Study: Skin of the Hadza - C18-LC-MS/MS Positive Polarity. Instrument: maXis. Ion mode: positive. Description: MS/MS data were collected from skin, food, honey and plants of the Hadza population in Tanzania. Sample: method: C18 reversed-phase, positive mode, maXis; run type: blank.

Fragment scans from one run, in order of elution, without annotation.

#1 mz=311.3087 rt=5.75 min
strong (>30%): 311.307 81.072 85.103 286.967 208.815 231.968 141.162 135.044 229.109 251.172 289.066 227.022 250.143
medium (5-30%): 290.999

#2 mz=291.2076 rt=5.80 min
strong (>30%): 219.176
medium (5-30%): 137.082 250.108 221.187 274.223 257.111 170.049 204.036 220.177 289.096 186.015 236.902 248.867 177.129

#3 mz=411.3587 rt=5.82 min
strong (>30%): 376.325 411.355 348.350 301.231 281.166 281.260 336.850 367.376 170.155 301.186 109.106 350.340 309.864 385.871

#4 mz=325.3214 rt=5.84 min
strong (>30%): 325.321 172.158
medium (5-30%): 135.122 164.931 287.013 97.099 207.139 101.069 210.059 285.283 261.014 303.287 168.012 125.133

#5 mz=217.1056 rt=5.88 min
strong (>30%): 217.104 80.949 112.119 135.955 175.084 194.998
medium (5-30%): 163.116 198.014 188.922 155.071 172.095 114.088 110.003 206.965

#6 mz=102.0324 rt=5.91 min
strong (>30%): 88.023 79.017
medium (5-30%): 97.028 91.024 89.024 100.030 84.890
weak (<5%): 88.111 92.038

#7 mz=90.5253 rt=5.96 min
strong (>30%): 88.022
medium (5-30%): 79.017
weak (<5%): 79.094 88.117

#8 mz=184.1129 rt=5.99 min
strong (>30%): 184.114 141.962 180.016 174.105 162.006
medium (5-30%): 165.057 127.974 160.980 163.010 125.034 126.058 101.949 105.035 169.089

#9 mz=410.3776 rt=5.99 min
strong (>30%): 410.378 371.169 376.320 133.102 348.347 312.249 238.254 340.312 377.309 125.136 280.258 347.187 349.354 368.884

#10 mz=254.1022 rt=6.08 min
strong (>30%): 254.104 101.061 157.036 172.094
medium (5-30%): 196.088 237.091 210.224 182.912 221.135 208.217 237.223
weak (<5%): 221.108 246.096

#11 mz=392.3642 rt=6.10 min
strong (>30%): 392.363
medium (5-30%): 373.002 349.362 375.343 294.035 323.960 177.163 350.371 293.221 109.102 254.998 332.906 194.924 327.908

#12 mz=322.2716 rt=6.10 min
strong (>30%): 262.124 320.331 256.009 98.989 254.894 303.049 194.990 203.051 125.035 257.089 145.989 249.096 204.882 265.156

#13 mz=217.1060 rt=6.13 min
strong (>30%): 217.104 159.103 199.997 152.984 175.935
medium (5-30%): 166.034 176.091
weak (<5%): 83.893

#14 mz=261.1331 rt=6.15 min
strong (>30%): 261.131 183.103 222.003 221.114
medium (5-30%): 125.031 231.117 220.961 220.007 202.097 134.999 184.097 197.098 149.072 219.901

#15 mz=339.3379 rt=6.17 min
strong (>30%): 339.337
medium (5-30%): 191.123 139.148 337.327 254.051 80.947 307.116 321.247 257.089 279.087 154.125 326.180 100.118 227.175

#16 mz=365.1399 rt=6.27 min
strong (>30%): 365.142
medium (5-30%): 187.026 223.115 306.298 252.081 253.225 235.100 254.105 127.148 141.033 317.931 349.317 214.117 111.116

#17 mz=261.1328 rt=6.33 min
strong (>30%): 261.132 184.097 193.013 214.975 176.991 236.109
medium (5-30%): 221.898 203.034 186.112 219.989 162.010 101.944
weak (<5%): 141.900

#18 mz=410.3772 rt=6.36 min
strong (>30%): 410.377 348.325 371.165 377.323 347.178 345.997 338.339 174.026 197.064 323.220 392.306 142.068 349.322 221.173

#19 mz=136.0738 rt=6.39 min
strong (>30%): 136.071
medium (5-30%): 107.064 127.486
weak (<5%): 96.461 100.275

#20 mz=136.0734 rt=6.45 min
strong (>30%): 136.073
medium (5-30%): 109.037 117.960

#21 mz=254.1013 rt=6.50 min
strong (>30%): 172.099
medium (5-30%): 239.157 143.104 217.039 196.942 212.108 252.124 237.187 164.934 194.098 242.034 210.784 212.024
weak (<5%): 212.758

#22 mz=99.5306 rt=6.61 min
strong (>30%): 97.027 97.005 79.016 88.024 87.001 88.994 98.005
medium (5-30%): 97.050 96.990

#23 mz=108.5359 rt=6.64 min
strong (>30%): 80.937

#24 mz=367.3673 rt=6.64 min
strong (>30%): 227.130 350.304 181.161 238.247 345.217 348.169 239.077 235.091 323.135 111.983 208.209 365.291 254.112 327.197

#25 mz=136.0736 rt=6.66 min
strong (>30%): 98.989 136.075
medium (5-30%): 125.035

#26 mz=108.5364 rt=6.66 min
strong (>30%): 98.519 98.015 105.186
medium (5-30%): 98.787

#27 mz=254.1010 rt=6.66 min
strong (>30%): 254.101 172.098 239.152
medium (5-30%): 172.116 81.031 173.130 185.156 173.138 232.019 218.112 217.082 219.214 232.134 233.915

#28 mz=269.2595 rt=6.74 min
strong (>30%): 155.067 251.122 260.717 189.122 225.196 175.006 235.106 173.104 82.941 138.097 149.129 260.136 170.963 97.099

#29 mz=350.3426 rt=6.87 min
strong (>30%): 350.342
medium (5-30%): 121.102 172.092 128.104 127.901 187.003 151.101 156.948 221.966 289.213 331.289 273.090 264.909 109.097

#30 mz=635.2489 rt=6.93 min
strong (>30%): 635.247 249.115 479.169 196.086 599.262 279.147 177.113 532.221 471.221 156.952 565.147 320.997 393.162 432.720

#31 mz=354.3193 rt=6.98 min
strong (>30%): 331.303 145.106 332.304 313.287 112.115 354.318 349.096 314.363 113.079 334.177 101.071 289.925 314.328
medium (5-30%): 310.869

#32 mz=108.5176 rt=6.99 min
strong (>30%): 98.511 97.027
medium (5-30%): 102.680

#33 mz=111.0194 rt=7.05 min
strong (>30%): 97.007 97.030 101.009 100.009 107.014 88.023
medium (5-30%): 109.015 106.013 98.961 108.915
weak (<5%): 104.108

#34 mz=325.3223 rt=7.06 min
strong (>30%): 325.322 323.308 267.198 183.151 214.964 291.708 257.139 284.221 211.087
medium (5-30%): 282.705 216.807 244.896 285.328 318.022

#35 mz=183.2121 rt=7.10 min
strong (>30%): 85.102 161.969 156.141 162.006 143.998 107.074 126.002 116.971 125.987 154.971 124.035 143.976 143.959 125.078

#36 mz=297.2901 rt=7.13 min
strong (>30%): 196.184 154.064 155.062 82.945 172.101 236.236 97.105 238.109 253.123 125.033 125.096 264.270 136.929 263.240

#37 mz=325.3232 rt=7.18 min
strong (>30%): 325.322 114.969 323.308 283.729 109.102 141.995 114.090 167.026 186.110 281.303
medium (5-30%): 188.029 307.119 261.105
weak (<5%): 182.130

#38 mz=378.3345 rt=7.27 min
strong (>30%): 378.332
medium (5-30%): 321.213 289.907 294.000 292.142 261.152 171.134 337.320 346.348 328.134 304.160 362.344 369.263 260.125

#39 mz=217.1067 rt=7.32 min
strong (>30%): 217.103 82.950 194.943
medium (5-30%): 177.000 176.091 80.945 111.940 157.026 183.098 201.141 179.929 135.925
weak (<5%): 181.062

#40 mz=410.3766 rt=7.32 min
strong (>30%): 410.378 408.297 75.045 159.972 210.086 376.320 267.248 145.106 311.311 133.098 142.066 353.292 121.105 136.074

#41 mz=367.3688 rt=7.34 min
strong (>30%): 367.370 97.099 160.083 82.990 252.191 324.315 139.047 327.394 178.014 255.119 291.264 320.253 278.938 350.279

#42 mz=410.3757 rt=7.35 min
strong (>30%): 221.174 80.947 352.112 151.109 376.382 276.162 354.182 249.263 166.124 185.159 376.325 368.268 273.200 338.345

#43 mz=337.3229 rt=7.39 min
strong (>30%): 224.128 337.323 226.267 135.115 144.102 109.970 136.965 282.271 252.089 312.374 183.189 322.887 127.084 281.720

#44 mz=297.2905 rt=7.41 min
strong (>30%): 297.290 115.096 107.969 274.957 123.115 239.233 258.250 295.342 213.166 224.044 144.078 198.011 239.177 233.930

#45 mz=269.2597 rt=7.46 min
strong (>30%): 186.118 187.112 250.992 172.090 252.298 225.034
medium (5-30%): 253.844 228.285 165.161 140.820

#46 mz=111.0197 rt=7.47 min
strong (>30%): 100.013 109.017 97.005

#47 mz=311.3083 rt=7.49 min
strong (>30%): 311.304 268.292 197.165 231.123 251.090 251.175 309.297 135.136 145.118 295.213 155.084 124.083 253.256
medium (5-30%): 166.819

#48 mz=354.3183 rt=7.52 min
strong (>30%): 354.321 331.302
medium (5-30%): 349.319 113.083 333.306 351.115 352.365 167.072 77.003 89.035 283.143 127.098 166.100 310.320

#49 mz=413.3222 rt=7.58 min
strong (>30%): 413.323 301.150 411.309 185.117 326.827
medium (5-30%): 82.027 225.199 361.313 175.110 193.100 346.188 411.232 323.861 394.335

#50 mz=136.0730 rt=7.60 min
strong (>30%): 136.072 117.960
medium (5-30%): 93.068 116.972 122.955 95.903

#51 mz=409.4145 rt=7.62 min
strong (>30%): 409.417 336.236 221.175
medium (5-30%): 207.165 366.424 97.097 338.333 89.056 349.340 407.336 214.252 348.321 95.087 107.084

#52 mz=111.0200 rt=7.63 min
strong (>30%): 109.019 88.005 106.014 97.009 100.011 108.904
medium (5-30%): 109.095 109.039 99.879 107.010 109.137

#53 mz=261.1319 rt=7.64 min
strong (>30%): 261.134 83.086
medium (5-30%): 192.111 144.991 191.123 192.017 135.006 238.001 244.122 243.225
weak (<5%): 91.126 157.882 162.920 209.780

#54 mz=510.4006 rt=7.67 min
strong (>30%): 469.381 510.396 133.089 183.216 239.159 129.100 147.115 507.462 470.372 328.877 365.137 427.153 465.378 192.144

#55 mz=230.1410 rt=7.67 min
strong (>30%): 230.143 200.974 190.101 142.085 107.057 124.090
medium (5-30%): 130.058 203.130 135.031 172.098
weak (<5%): 118.866

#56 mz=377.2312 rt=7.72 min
strong (>30%): 156.137 100.076
medium (5-30%): 375.243 296.156 167.042 279.162 332.275 157.143 258.931 377.230 227.975 375.274 180.919 252.231

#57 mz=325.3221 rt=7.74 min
strong (>30%): 325.322 267.264 286.285 285.279 133.029 247.241
medium (5-30%): 80.947 193.192 323.309 97.097 187.174 122.056 303.283 112.079

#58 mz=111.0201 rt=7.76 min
strong (>30%): 97.008 100.011 111.019 109.016 106.011 106.031 99.959 88.000 98.979 101.135 98.004
medium (5-30%): 78.996

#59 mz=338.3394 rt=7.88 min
strong (>30%): 338.338 265.252 100.078 251.240 85.104 227.216 109.106 278.943 276.005 97.099 295.092 204.140 275.197 124.123

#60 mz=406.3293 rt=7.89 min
strong (>30%): 406.329
medium (5-30%): 360.322
weak (<5%): 361.327 221.176 250.178 186.104 347.363 265.278 346.270 362.346 404.368 120.105 292.166 137.079
